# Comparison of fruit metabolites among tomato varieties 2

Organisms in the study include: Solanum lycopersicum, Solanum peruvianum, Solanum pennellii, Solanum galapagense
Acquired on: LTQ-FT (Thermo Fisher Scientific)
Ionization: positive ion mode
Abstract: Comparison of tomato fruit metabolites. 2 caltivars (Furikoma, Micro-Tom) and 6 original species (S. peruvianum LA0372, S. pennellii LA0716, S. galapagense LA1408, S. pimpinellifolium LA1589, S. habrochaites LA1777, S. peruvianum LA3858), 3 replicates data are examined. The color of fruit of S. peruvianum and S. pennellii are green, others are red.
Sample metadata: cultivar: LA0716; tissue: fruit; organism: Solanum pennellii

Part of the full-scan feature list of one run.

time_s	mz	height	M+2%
1353	1198.600	2.8e4	-
1353	1064.571	1.3e4	-
1355	1049.560	1.5e5	-
1355	395.156	1.2e5	-
1355	379.039	4.5e4	-
1355	249.206	2.8e4	-
1355	1102.706	1.9e4	-
1355	395.150	1.9e4	-
1356	1033.269	8.5e4	-
1356	236.184	5.0e4	-
1356	376.043	2.8e4	-
1358	567.772	6.2e4	-
1360	142.098	8.9e4	-
1360	1134.540	8.0e4	-
1360	678.387	5.6e4	-
1360	534.162	3.0e4	-
1361	1046.558	8.7e4	25
1361	740.461	8.6e4	-
1361	523.781	6.0e4	-
1361	590.407	3.6e4	-
1363	1069.542	7.8e4	-
1363	856.507	4.9e4	-
1363	501.198	1.7e4	-
1363	224.186	1.2e4	-
1365	548.396	1.1e5	-
1365	798.466	2.9e4	-
1365	382.030	1.3e4	-
1367	266.233	2.9e4	-
1367	873.484	1.3e4	-
1368	724.465	1.3e5	-
1368	609.271	5.3e4	-
1368	453.085	3.7e4	-
1370	377.042	4.9e4	-
1370	399.239	4.6e4	-
1370	1118.728	1.9e4	-
1372	1199.614	1.5e5	-
1372	236.184	5.2e4	-
1372	1062.554	2.2e4	-
1372	143.118	1.5e4	-
1372	810.887	1.2e4	-
1375	577.296	1.5e5	-
1375	518.351	1.1e5	-
1375	842.462	6.1e4	-
1375	1136.618	3.9e4	-
1377	650.431	1.7e5	-
1377	380.034	1.1e5	-
1377	680.388	1.0e5	-
1377	595.171	7.0e4	-
1377	974.504	6.2e4	-
1377	680.417	6.0e4	-
1377	619.212	4.8e4	-
1377	488.255	3.6e4	-
1377	1137.481	3.4e4	-
1377	295.103	3.1e4	-
1377	325.114	2.0e4	-
1377	562.306	1.7e4	-
1379	553.793	1.9e5	-
1379	1106.586	1.7e5	-
1379	1106.537	2.9e4	-
1379	457.150	2.9e4	-
1379	553.783	2.4e4	-
1381	533.302	4.9e4	-
1381	592.411	3.5e4	-
1382	1315.519	1.0e5	-
1382	1315.186	8.8e4	-
1382	1315.852	7.6e4	-
1382	1213.590	5.2e4	-
1382	378.031	5.1e4	-
1382	595.386	2.4e4	-
1384	1004.510	6.2e4	-
1386	974.535	8.4e4	-
1386	988.515	8.3e4	-
1386	379.039	5.5e4	-
1386	449.239	1.7e4	-
1388	658.329	1.6e5	-
1388	641.303	1.2e5	-
1388	929.433	4.6e4	-
1388	1339.197	3.1e4	-
1388	1209.594	1.6e4	-
1388	970.993	1.5e4	-
1389	338.182	7.9e4	-
1391	1018.561	1.1e5	-
1391	509.784	6.7e4	-
1393	1106.578	3.5e4	-
1393	266.233	3.2e4	-
1393	1079.498	1.9e4	-
1393	198.185	1.5e4	-
1395	469.355	1.9e4	-
1395	199.030	1.4e4	-
1396	677.283	8.9e4	-
1396	463.124	4.5e4	-
1396	677.270	1.8e4	-
1398	224.186	1.6e4	-
1400	477.140	1.5e5	-
1400	477.133	2.6e4	-
1400	810.397	2.4e4	-
1400	978.414	2.2e4	-
1402	541.282	2.4e4	-
1402	1211.608	1.8e4	-
1403	142.098	8.3e4	-
1403	198.185	1.3e4	-
1405	521.166	1.7e5	-
1405	338.181	1.0e5	-
1405	641.303	3.0e4	-
1405	740.459	3.0e4	-
1405	970.491	1.6e4	-
1405	696.187	1.3e4	-
1406	658.329	1.7e5	-
1406	303.144	1.2e5	-
1406	679.321	3.4e4	-
1406	521.158	1.8e4	-
1406	679.247	1.6e4	-
1410	549.234	1.4e4	-
1411	479.119	9.6e4	-
1411	457.208	6.9e4	-
1411	376.034	5.5e4	-
1411	479.213	2.6e4	-
1413	399.238	1.7e4	-
1416	507.150	5.7e4	-
1416	517.135	3.9e4	-
1416	266.233	3.4e4	-
1417	343.102	3.2e4	-
1419	835.304	2.0e4	-
1419	427.160	1.5e4	-
1420	377.042	5.8e4	-
1420	693.277	2.3e4	-
1420	457.155	1.4e4	-
1420	853.314	1.3e4	-
1420	143.118	1.2e4	-
1422	142.098	6.6e4	-
1422	1375.617	3.3e4	-
1422	637.339	2.4e4	-
1422	493.127	1.6e4	-
1422	818.915	1.2e4	-
1424	493.134	1.1e5	-
1424	1296.501	5.5e4	-
1424	1296.167	4.9e4	-
1424	1296.835	4.0e4	-
1425	479.212	3.9e4	-
1425	381.036	2.0e4	-
1429	560.799	3.2e4	-
1430	343.102	4.4e4	-
1430	1120.591	3.2e4	-
1432	297.079	8.3e4	-
1432	142.098	5.7e4	-
1432	454.153	3.2e4	-
1432	519.150	2.6e4	-
1432	308.001	1.3e4	-
1435	677.269	4.0e4	-
1435	810.879	1.2e4	-
1437	610.295	1.2e4	-
1439	142.097	8.1e4	-
1440	609.182	9.0e4	-
1440	507.150	7.6e4	-
1440	266.233	3.3e4	-
1440	235.182	3.1e4	-
1440	1139.654	1.7e4	-
1440	609.171	1.5e4	-
1442	658.328	4.0e4	-
1442	233.102	2.5e4	-
1442	929.429	1.7e4	-
1442	241.594	1.6e4	-
1442	1120.730	1.2e4	-
1444	379.039	6.9e4	-
1444	377.042	6.5e4	-
1444	525.197	3.1e4	-
1447	639.192	4.2e4	-
1448	321.154	3.7e4	-
1450	198.185	1.3e4	-
1452	810.900	2.0e4	-
1453	469.354	2.2e4	-
1453	541.281	2.1e4	-
1455	501.139	3.5e4	-
1455	266.233	3.5e4	-
1455	239.212	2.9e4	-
1456	1199.605	4.9e4	-
1458	625.176	1.6e4	-
1461	380.033	1.1e5	-
1461	142.098	7.0e4	-
1463	527.212	7.0e4	-
1463	377.041	5.9e4	-
1463	224.186	1.4e4	-
1463	143.118	1.3e4	-
1465	266.233	3.6e4	-
1466	634.301	2.9e4	-
1466	449.144	2.1e4	-
1468	1050.550	6.0e4	-
1468	525.778	2.3e4	-
1468	517.781	1.6e4	-
1470	709.308	3.6e4	-
1470	429.176	2.4e4	-
1470	544.239	1.4e4	-
1471	378.039	2.9e4	-
1471	819.402	2.7e4	-
1471	801.391	2.5e4	-
1471	380.028	2.0e4	-
1473	321.155	1.2e5	-
1473	1118.724	3.3e4	-
1473	382.029	1.4e4	-
1473	1123.678	1.4e4	-
1475	142.098	6.2e4	-
1475	249.206	3.3e4	-
1475	658.328	2.7e4	-
1475	929.430	2.3e4	-
1476	1099.600	2.8e4	-
1476	519.150	2.1e4	-
1476	1099.349	2.0e4	-
1476	437.124	2.0e4	-
1476	381.036	1.9e4	-
1476	308.001	1.4e4	-
1476	810.883	1.2e4	-
1478	1119.727	2.3e4	-
1481	1154.574	1.6e4	-
1483	380.033	1.1e5	-
1483	964.433	2.3e4	-
1485	224.186	1.6e4	-
1486	377.043	5.3e4	-
1488	142.098	6.6e4	-
1488	541.281	2.3e4	-
1490	807.345	7.3e4	-
1490	249.206	2.7e4	-
1490	810.900	2.6e4	-
1491	266.233	3.2e4	-
1491	657.244	1.8e4	-
1493	236.184	5.1e4	-
1495	224.186	3.1e4	-
1499	540.603	1.2e4	-
1500	1288.448	2.1e4	-
1502	224.186	1.4e5	-
1502	207.159	9.3e4	-
1502	679.179	9.2e4	-
1502	696.194	7.2e4	-
1502	252.217	4.8e4	-
1502	408.073	2.5e4	-
1502	517.148	2.0e4	-
1502	1149.497	1.3e4	-
1502	767.003	1.3e4	-
1502	400.087	1.3e4	-
1504	517.127	1.1e5	-
1504	1357.267	4.7e4	-
1506	207.159	6.7e4	-
1506	1287.443	1.7e4	-
1508	455.264	9.0e4	-
1508	653.209	7.0e4	-
1508	378.039	2.9e4	-
1510	142.098	6.1e4	-
1510	807.345	2.6e4	-
1512	810.900	2.7e4	-
1514	469.353	1.8e4	-
1514	198.185	1.6e4	-
1517	143.118	1.4e4	-
1519	578.405	1.2e4	-
1521	517.781	1.3e4	-
1521	810.377	1.3e4	-
1523	142.098	5.6e4	-
1523	252.217	1.1e4	-
1525	317.159	1.7e4	-
1525	1031.476	1.4e4	-
1527	335.170	1.5e5	-
1527	266.233	3.6e4	-
1527	541.281	2.6e4	-
1527	469.354	2.4e4	-
1528	507.150	1.8e4	-
1530	236.184	5.4e4	-
1530	309.998	1.5e4	-
1532	517.134	1.2e5	-
1532	335.170	1.0e5	-
1532	696.192	3.1e4	-
1534	142.098	6.4e4	-
1534	249.206	2.9e4	-
1538	639.192	1.1e5	-
1540	619.208	5.2e4	-
1540	965.460	4.7e4	-
1540	352.197	2.2e4	-
1542	143.118	1.2e4	-
1545	142.098	5.7e4	-
1545	521.158	2.6e4	-
1545	810.935	1.2e4	-
1547	382.029	1.5e4	-
1549	142.097	7.3e4	-
1549	377.042	5.8e4	-
1549	249.206	2.5e4	-
1549	799.376	2.0e4	-
1549	1035.557	1.8e4	-
1550	236.184	5.3e4	-
1550	1495.771	1.4e4	-
1550	657.348	1.2e4	-
1552	142.098	6.4e4	-
1552	817.385	1.7e4	-
1554	639.337	1.4e4	-
1556	380.032	1.3e5	-
1556	943.444	2.2e4	-
1556	256.588	1.2e4	-
1557	377.041	6.9e4	-
1557	249.206	2.9e4	-
1557	451.139	1.9e4	-
1557	317.156	1.8e4	-
1559	142.097	6.8e4	-
1559	294.264	1.2e4	-
1562	236.184	6.0e4	-
1562	257.175	2.3e4	-
1564	249.206	3.0e4	-
1564	239.212	1.3e4	-
1566	142.097	7.8e4	-
1566	314.138	4.7e4	-
1566	382.029	1.4e4	-
1568	810.878	1.1e4	-
1569	1034.553	3.0e4	-
1571	627.270	4.6e4	-
1571	625.176	4.4e4	-
1571	922.411	2.8e4	-
1572	249.206	2.9e4	-
1572	308.001	1.4e4	-
1574	317.159	5.7e4	-
1574	609.171	5.3e4	-
1576	381.035	2.3e4	-
1576	609.192	1.5e4	-
1578	519.150	3.2e4	-
1579	143.118	1.3e4	-
1581	249.206	2.8e4	-
1583	501.139	2.3e4	-
1583	663.158	1.2e4	-
1585	380.032	1.3e5	-
1585	663.170	8.0e4	-
1588	379.038	6.6e4	-
1588	198.185	1.2e4	-
1590	493.207	3.1e4	-
1590	317.156	1.5e4	-
1592	335.170	9.6e4	-
1592	249.206	3.1e4	-
1592	943.444	2.3e4	-
1592	431.315	1.5e4	-
1592	317.163	1.5e4	-
1592	977.497	1.4e4	-
1592	451.139	1.3e4	-
1593	142.098	8.1e4	-
1593	1117.610	1.9e4	-
1593	256.588	1.9e4	-
1593	324.207	1.3e4	-
1595	380.032	1.3e5	-
1595	540.604	1.3e4	-
1597	692.385	2.5e4	-
1597	1117.358	2.0e4	-
1597	198.185	1.5e4	-
1598	639.337	1.4e5	-
1598	493.134	2.9e4	-
1598	657.348	2.8e4	-
1598	639.326	1.8e4	-
1602	671.364	3.1e4	-
1602	724.411	2.3e4	-
1602	224.186	1.8e4	-
1602	689.374	1.6e4	-
1602	1140.654	1.4e4	-
1602	477.285	1.3e4	-
1604	265.143	1.0e5	-
1604	142.098	7.4e4	-
1604	546.306	2.1e4	-
1604	382.029	1.3e4	-
1607	142.097	7.3e4	-
1609	266.233	3.9e4	-
1609	431.316	1.8e4	-
1611	249.206	3.0e4	-
1612	541.281	2.6e4	-
1612	224.186	1.9e4	-
1612	198.185	1.6e4	-
1612	239.212	1.4e4	-
1612	818.913	1.3e4	-
1614	671.327	1.6e4	-
1616	540.604	1.4e4	-
1618	380.033	1.1e5	-
1618	517.780	1.3e4	-
1620	142.098	6.5e4	-
1620	308.000	1.4e4	-
1622	810.397	4.1e4	-
1622	198.185	1.7e4	-
1622	239.212	1.5e4	-
1622	382.029	1.3e4	-
1625	540.612	7.9e4	-
1625	224.186	2.1e4	-
1625	470.357	1.3e4	-
1627	1108.552	2.7e4	-
1627	207.159	1.3e4	-
1631	641.248	1.7e4	-
1636	812.417	1.2e4	-
1638	379.038	7.9e4	-
1638	541.281	2.8e4	-
1638	815.369	1.7e4	-
1642	142.097	7.7e4	-
1642	1113.360	3.0e4	-
1643	1113.109	2.8e4	-
1645	378.038	3.5e4	-
1645	249.206	3.3e4	-
1645	804.409	1.2e4	-
1647	507.149	5.9e4	-
1651	380.032	1.4e5	-
1651	803.406	2.8e4	-
1651	785.395	2.5e4	-
1652	469.354	3.0e4	-
1652	224.185	1.7e4	-
1652	143.118	1.3e4	-
